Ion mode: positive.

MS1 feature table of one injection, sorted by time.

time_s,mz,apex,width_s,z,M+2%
728,639.268,4.9e1,7,-,-
728,142.992,3.8e1,6,-,-
728,777.466,3.5e1,12,-,-
729,849.421,5.8e1,14,-,-
729,708.226,4.1e1,3,-,-
729,673.461,4.0e1,11,-,-
729,600.436,3.7e1,2,-,-
729,701.261,5.0e1,9,-,-
729,627.449,4.2e1,8,-,-
729,659.420,3.5e1,4,-,-
730,719.263,5.4e1,7,-,-
730,671.274,5.2e1,6,-,-
730,616.427,4.9e1,7,-,-
730,522.743,4.4e1,9,2,-
730,675.225,1.4e2,28,1,-
730,703.272,6.8e1,7,1,-
730,692.240,4.5e1,6,-,-
730,723.221,3.7e1,6,-,-
730,672.264,3.7e1,6,-,-
730,633.405,3.6e1,9,-,-
731,691.224,6.7e1,6,1,-
731,140.955,5.9e1,4,-,-
731,869.369,4.0e1,10,-,-
731,497.333,3.6e1,5,-,-
731,659.225,1.2e2,27,1,-
731,186.978,6.0e1,4,-,-
731,669.263,5.4e1,10,-,-
731,114.958,3.9e1,23,-,-
731,489.342,3.6e1,21,-,-
732,721.223,7.4e1,8,1,-
732,428.200,3.9e1,7,-,-
732,707.211,5.5e1,8,-,-
732,141.984,3.8e1,11,-,-
733,637.266,9.0e1,14,-,-
733,641.264,3.7e1,9,-,-
733,674.227,1.1e2,6,-,-
733,243.884,9.4e1,33,-,-
733,708.235,3.5e1,9,-,-
734,469.277,4.5e1,13,-,-
734,813.413,4.3e1,9,-,-
